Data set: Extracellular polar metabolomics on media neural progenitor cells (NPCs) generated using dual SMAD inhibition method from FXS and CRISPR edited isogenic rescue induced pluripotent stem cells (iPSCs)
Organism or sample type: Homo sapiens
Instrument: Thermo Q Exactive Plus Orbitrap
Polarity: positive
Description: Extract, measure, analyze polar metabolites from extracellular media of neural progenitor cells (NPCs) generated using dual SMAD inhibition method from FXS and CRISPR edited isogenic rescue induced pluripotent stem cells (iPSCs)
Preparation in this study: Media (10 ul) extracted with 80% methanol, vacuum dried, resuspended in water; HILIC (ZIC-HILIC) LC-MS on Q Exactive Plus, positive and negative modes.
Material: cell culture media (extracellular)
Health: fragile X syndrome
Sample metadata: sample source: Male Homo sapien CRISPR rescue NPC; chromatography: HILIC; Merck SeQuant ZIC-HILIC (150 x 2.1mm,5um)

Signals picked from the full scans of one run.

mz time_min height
88.076 8.39 9.3e6
105.102 8.39 8.3e6
86.060 8.42 1.6e6
193.097 8.49 8.1e5
106.050 8.56 2.1e6
237.087 8.56 5.4e5
74.097 8.61 6.6e6
178.122 8.61 5.4e6
118.061 8.61 3.9e6
86.097 8.61 1.5e6
114.103 8.61 9.0e5
146.165 8.61 7.7e5
105.102 8.63 1.1e7
104.118 8.63 4.3e6
280.186 8.63 7.2e5
106.050 8.65 3.2e6
118.061 8.68 5.9e6
113.107 8.70 7.1e6
138.102 8.75 2.5e6
147.113 8.75 1.0e6
128.118 8.77 6.1e5
140.118 8.82 2.1e6
126.103 8.82 8.9e5
115.087 8.82 7.8e5
125.071 8.84 1.6e6
105.102 8.96 1.1e7
97.992 8.96 5.5e5
125.071 9.01 1.6e6
139.018 9.01 7.5e5
203.175 9.03 9.5e5
130.050 9.13 1.8e6
105.102 9.18 1.1e7
88.076 9.25 1.2e7
105.102 9.32 1.3e7
104.071 9.32 9.3e5
127.087 9.34 7.3e5
70.066 9.34 5.4e5
88.076 9.37 1.2e7
241.031 9.37 1.7e6
74.097 9.39 7.5e6
106.106 9.39 5.8e5
126.055 9.44 3.4e6
127.087 9.46 6.9e5
105.102 9.53 1.3e7
115.087 9.53 7.1e5
123.055 9.56 4.7e6
104.107 9.60 1.4e7
126.055 9.63 3.8e6
114.091 9.65 1.7e6
74.097 9.68 8.4e6
122.071 9.68 1.1e6
87.092 9.70 1.6e6
123.055 9.75 4.9e6
144.048 9.75 7.4e5
104.107 9.77 1.4e8
127.087 9.80 7.3e5
124.087 9.82 1.7e6
138.102 9.82 1.1e6
88.076 9.84 1.3e7
104.107 9.91 2.1e8
105.110 9.91 1.2e7
89.079 9.94 6.3e5
123.055 9.96 4.9e6
123.040 9.96 2.3e6
104.072 10.01 7.5e5
81.045 10.01 6.2e5
139.018 10.03 7.4e5
105.102 10.10 1.0e7
266.115 10.10 5.8e6
126.055 10.10 3.5e6
149.071 10.10 1.7e6
125.071 10.10 1.4e6
144.048 10.13 7.4e6
267.107 10.13 2.1e6
140.082 10.15 1.4e6
139.098 10.15 7.6e5
122.071 10.17 1.7e7
265.111 10.20 4.6e7
88.076 10.25 1.2e7
74.097 10.25 7.5e6
125.071 10.25 1.4e6
81.045 10.25 7.6e5
140.082 10.34 1.5e6
104.071 10.37 8.4e5
74.097 10.39 7.0e6
105.102 10.41 1.1e7
113.107 10.41 5.5e6
126.055 10.46 3.1e6
168.069 10.46 5.5e5
105.102 10.51 1.2e7
125.071 10.53 1.4e6
147.113 10.53 8.1e5
110.060 10.53 8.0e5
104.118 10.60 1.9e6
203.150 10.60 1.6e6
88.076 10.63 1.3e7
74.097 10.63 7.0e6
104.071 10.65 1.0e6
104.118 10.70 1.7e6
104.107 10.72 5.2e6
125.071 10.72 1.4e6
140.082 10.72 8.2e5
124.087 10.75 1.6e6
123.055 10.79 5.5e6
123.055 10.89 5.9e6
126.055 10.89 3.2e6
88.076 10.96 6.2e6
72.081 10.96 1.0e6
124.087 11.03 1.5e6
90.092 11.08 9.6e5
141.102 11.08 6.3e5
89.079 11.10 5.8e5
127.087 11.13 5.7e5
104.107 11.15 1.9e6
105.102 11.18 1.2e7
124.087 11.18 1.4e6
141.102 11.20 6.8e5
104.107 11.22 1.9e6
123.040 11.25 1.9e6
90.092 11.29 1.0e6
74.097 11.34 7.8e6
88.076 11.37 1.3e7
104.118 11.37 2.3e6
105.102 11.41 1.3e7
96.045 11.46 8.3e5
149.071 11.49 1.3e6
125.071 11.51 1.4e6
126.055 11.53 3.0e6
104.107 11.53 2.5e6
127.087 11.53 6.1e5
133.097 11.53 5.7e5
95.061 11.56 8.3e5
88.076 11.61 1.2e7
87.092 11.68 1.4e6
104.071 11.68 8.4e5
88.076 11.73 1.3e7
124.087 11.73 1.4e6
87.092 11.92 1.4e6
104.107 11.94 1.2e6
104.071 11.94 8.1e5
126.055 11.97 3.0e6
105.102 11.99 1.2e7
104.118 11.99 2.2e6
70.066 12.01 6.1e5
96.045 12.06 6.8e5
123.055 12.11 5.9e6
74.061 12.13 5.3e5
104.071 12.18 8.0e5
74.097 12.21 7.0e6
104.071 12.33 8.2e5
89.079 12.33 6.5e5
90.092 12.35 1.1e6
127.087 12.45 6.8e5
84.081 12.47 8.2e6
87.092 12.47 1.7e6
104.118 12.49 2.7e6
147.113 12.52 2.5e7
148.116 12.52 1.6e6
191.102 12.52 1.3e6
129.102 12.52 1.2e6
130.086 12.54 1.8e7
84.081 12.54 8.9e6
87.092 12.54 1.8e6
234.077 12.54 5.4e5
115.123 12.57 7.0e5
74.061 12.66 5.4e5
88.076 12.69 1.1e7
128.071 12.69 1.2e6
110.060 12.71 6.9e5
74.097 12.76 7.7e6
72.081 12.76 1.6e6
149.071 12.76 1.2e6
127.087 12.76 6.5e5
104.107 12.78 1.1e6
105.102 12.83 1.1e7
74.097 12.85 7.7e6
123.055 12.88 6.7e6
124.087 12.95 1.4e6
125.071 12.95 1.2e6
70.066 12.97 6.9e5
175.113 12.97 6.3e5
176.116 13.00 1.7e6
158.092 13.00 1.6e6
112.087 13.00 1.4e6
197.101 13.00 1.2e6
116.071 13.00 1.2e6
371.212 13.00 7.3e5
175.119 13.02 1.3e8
74.097 13.02 7.7e6
130.097 13.02 1.7e6
386.206 13.02 1.4e6
219.109 13.05 2.8e6
349.230 13.05 9.1e5
90.092 13.12 1.2e6
96.045 13.16 9.3e5
110.060 13.16 7.4e5
95.061 13.19 8.5e5
124.087 13.21 1.3e6
88.076 13.24 1.1e7
74.097 13.24 8.4e6
